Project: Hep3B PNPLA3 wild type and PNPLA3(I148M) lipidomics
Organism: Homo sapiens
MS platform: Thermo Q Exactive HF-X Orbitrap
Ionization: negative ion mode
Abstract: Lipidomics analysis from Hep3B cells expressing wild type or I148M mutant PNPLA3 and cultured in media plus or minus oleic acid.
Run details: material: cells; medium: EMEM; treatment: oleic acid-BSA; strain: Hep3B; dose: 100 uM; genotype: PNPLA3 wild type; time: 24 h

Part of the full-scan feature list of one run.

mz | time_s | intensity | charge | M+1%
861.592 | 1492 | 9.0e4 | 1 | 28
720.590 | 1492 | 7.5e4 | - | -
214.417 | 1492 | 6.9e4 | - | -
1096.856 | 1493 | 9.1e4 | - | -
742.632 | 1494 | 6.8e4 | - | -
1044.857 | 1494 | 4.2e4 | - | -
841.627 | 1495 | 4.5e4 | - | -
719.587 | 1496 | 1.5e5 | - | -
597.547 | 1496 | 4.9e4 | - | -
815.563 | 1496 | 4.4e4 | - | -
735.582 | 1497 | 3.1e5 | - | -
1029.872 | 1497 | 9.4e4 | - | -
214.420 | 1498 | 6.5e4 | - | -
501.440 | 1498 | 3.9e4 | - | -
506.982 | 1498 | 3.8e4 | - | -
1142.845 | 1499 | 3.7e4 | - | -
843.593 | 1500 | 2.6e5 | 1 | 64
236.930 | 1501 | 3.5e5 | - | -
204.940 | 1501 | 2.6e5 | - | -
233.930 | 1501 | 2.4e5 | - | -
234.929 | 1501 | 2.1e5 | - | -
724.873 | 1501 | 2.0e5 | - | -
230.931 | 1501 | 1.9e5 | - | -
202.939 | 1501 | 1.8e5 | - | -
238.932 | 1501 | 1.7e5 | - | -
224.880 | 1501 | 1.4e5 | - | -
792.861 | 1501 | 1.3e5 | - | -
206.942 | 1501 | 9.9e4 | - | -
203.940 | 1501 | 9.0e4 | - | -
371.901 | 1501 | 5.7e4 | - | -
536.884 | 1502 | 2.6e5 | - | -
656.886 | 1502 | 2.6e5 | - | -
299.919 | 1502 | 2.6e5 | 1 | 15
604.872 | 1502 | 2.1e5 | - | -
582.880 | 1502 | 1.7e5 | 1 | 14
672.860 | 1502 | 1.6e5 | - | -
232.930 | 1502 | 1.4e5 | - | -
650.867 | 1502 | 1.3e5 | - | -
740.847 | 1502 | 1.2e5 | - | -
808.835 | 1502 | 8.4e4 | - | -
435.894 | 1502 | 7.1e4 | - | -
860.848 | 1502 | 6.9e4 | - | -
876.822 | 1502 | 6.2e4 | - | -
702.879 | 1502 | 5.1e4 | - | -
786.842 | 1502 | 5.0e4 | - | -
439.888 | 1502 | 4.5e4 | - | -
386.940 | 1502 | 4.0e4 | - | -
400.909 | 1503 | 3.4e5 | - | -
446.905 | 1503 | 3.3e5 | 1 | 5
468.897 | 1503 | 2.9e5 | - | -
514.893 | 1503 | 2.5e5 | 1 | 10
430.928 | 1503 | 2.3e5 | 1 | 18
498.916 | 1503 | 1.7e5 | 1 | 19
367.906 | 1503 | 1.6e5 | 1 | 14
566.903 | 1503 | 1.2e5 | 1 | 20
634.891 | 1503 | 1.1e5 | - | -
718.855 | 1503 | 8.8e4 | - | -
598.854 | 1503 | 8.0e4 | - | -
462.880 | 1503 | 7.6e4 | - | -
394.892 | 1503 | 7.5e4 | - | -
336.942 | 1503 | 7.4e4 | - | -
530.867 | 1503 | 7.3e4 | - | -
326.905 | 1503 | 6.7e4 | - | -
484.870 | 1503 | 6.7e4 | - | -
396.891 | 1503 | 6.6e4 | - | -
404.930 | 1503 | 6.4e4 | - | -
348.896 | 1503 | 6.0e4 | - | -
666.842 | 1503 | 5.8e4 | - | -
552.858 | 1503 | 5.4e4 | - | -
416.883 | 1503 | 5.3e4 | - | -
472.917 | 1503 | 5.2e4 | - | -
734.830 | 1503 | 5.1e4 | - | -
620.846 | 1503 | 5.0e4 | - | -
624.867 | 1503 | 4.8e4 | - | -
628.874 | 1503 | 4.5e4 | - | -
476.921 | 1503 | 4.4e4 | - | -
608.891 | 1503 | 4.2e4 | - | -
260.036 | 1503 | 4.1e4 | - | -
556.880 | 1503 | 4.1e4 | - | -
688.833 | 1503 | 4.0e4 | - | -
692.855 | 1503 | 3.9e4 | - | -
202.928 | 1504 | 3.5e5 | - | -
288.140 | 1504 | 1.3e5 | - | -
328.903 | 1504 | 8.3e4 | - | -
260.916 | 1504 | 8.3e4 | - | -
424.911 | 1504 | 7.3e4 | 1 | 31
492.898 | 1504 | 6.4e4 | - | -
274.088 | 1504 | 5.9e4 | - | -
216.981 | 1504 | 5.7e4 | - | -
268.954 | 1504 | 5.4e4 | - | -
508.876 | 1504 | 5.1e4 | - | -
560.886 | 1504 | 5.0e4 | - | -
258.917 | 1504 | 4.9e4 | - | -
408.934 | 1504 | 4.1e4 | - | -
288.937 | 1505 | 2.7e5 | 1 | 15
272.959 | 1505 | 1.3e5 | 1 | 28
356.924 | 1505 | 1.0e5 | - | -
362.876 | 1505 | 9.1e4 | 1 | 22
340.946 | 1505 | 6.6e4 | - | -
246.960 | 1505 | 3.8e4 | - | -
203.928 | 1506 | 4.2e4 | - | -
222.878 | 1508 | 3.5e5 | - | -
220.877 | 1508 | 2.3e5 | - | -
221.878 | 1508 | 1.3e5 | - | -
576.863 | 1508 | 3.8e4 | - | -
219.878 | 1509 | 2.1e5 | - | -
216.879 | 1509 | 1.9e5 | - | -
218.878 | 1509 | 1.3e5 | - | -
440.889 | 1509 | 6.3e4 | - | -
673.482 | 1510 | 4.1e4 | 1 | 43
535.793 | 1510 | 2.7e5 | - | -
225.897 | 1510 | 2.3e5 | - | -
203.060 | 1510 | 2.2e5 | 1 | 9
500.785 | 1510 | 1.9e5 | - | -
303.913 | 1510 | 1.7e5 | - | -
207.931 | 1510 | 1.5e5 | - | -
229.937 | 1510 | 1.3e5 | - | -
804.576 | 1510 | 1.3e5 | 1 | 63
372.901 | 1510 | 1.2e5 | 1 | 8
322.887 | 1510 | 1.2e5 | - | -
285.909 | 1510 | 1.1e5 | - | -
390.871 | 1510 | 1.0e5 | 1 | 32
214.420 | 1510 | 9.7e4 | - | -
365.884 | 1510 | 9.1e4 | - | -
802.562 | 1510 | 8.5e4 | 1 | 65
830.592 | 1510 | 8.3e4 | 1 | 60
776.545 | 1510 | 8.2e4 | 1 | 38
317.965 | 1510 | 8.1e4 | - | -
361.890 | 1510 | 7.9e4 | - | -
227.894 | 1510 | 7.3e4 | - | -
239.949 | 1510 | 7.0e4 | - | -
245.983 | 1510 | 6.2e4 | - | -
256.874 | 1510 | 5.6e4 | - | -
229.916 | 1510 | 5.4e4 | - | -
239.903 | 1510 | 5.4e4 | - | -
235.085 | 1510 | 5.3e4 | - | -
237.930 | 1510 | 5.0e4 | - | -
325.184 | 1510 | 5.0e4 | - | -
230.956 | 1510 | 5.0e4 | - | -
288.900 | 1510 | 4.3e4 | - | -
275.880 | 1510 | 4.0e4 | - | -
215.868 | 1510 | 3.8e4 | - | -
256.955 | 1511 | 5.2e4 | - | -
258.872 | 1511 | 4.2e4 | - | -
214.879 | 1513 | 8.0e4 | - | -
210.897 | 1513 | 7.3e4 | - | -
217.112 | 1513 | 6.3e4 | 1 | 12
236.759 | 1513 | 4.4e4 | - | -
232.764 | 1513 | 1.6e5 | - | -
234.761 | 1513 | 1.1e5 | - | -
230.766 | 1513 | 8.3e4 | - | -
434.872 | 1513 | 8.3e4 | - | -
502.859 | 1513 | 5.8e4 | - | -
788.546 | 1513 | 5.1e4 | - | -
570.847 | 1513 | 5.0e4 | - | -
212.895 | 1513 | 4.9e4 | - | -
305.917 | 1514 | 3.9e4 | - | -
486.003 | 1519 | 4.2e4 | - | -
242.498 | 1520 | 3.7e4 | - | -
249.978 | 1542 | 3.6e5 | 1 | 6
535.792 | 1542 | 3.6e5 | - | -
660.709 | 1542 | 3.2e5 | - | -
465.786 | 1542 | 2.8e5 | - | -
390.870 | 1542 | 2.5e5 | - | -
232.931 | 1542 | 2.4e5 | 1 | 17
233.930 | 1542 | 1.6e5 | - | -
207.931 | 1542 | 1.5e5 | - | -
557.833 | 1542 | 1.4e5 | - | -
299.919 | 1542 | 1.4e5 | - | -
229.916 | 1542 | 1.4e5 | - | -
229.937 | 1542 | 1.2e5 | - | -
362.875 | 1542 | 1.1e5 | 1 | 24
225.897 | 1542 | 9.4e4 | - | -
350.857 | 1542 | 9.1e4 | - | -
303.913 | 1542 | 6.7e4 | - | -
248.849 | 1542 | 4.8e4 | - | -
288.900 | 1542 | 4.4e4 | - | -
285.909 | 1542 | 4.0e4 | - | -
804.576 | 1579 | 8.0e4 | 1 | 41
776.545 | 1579 | 5.5e4 | - | -
390.871 | 1619 | 4.4e4 | - | -
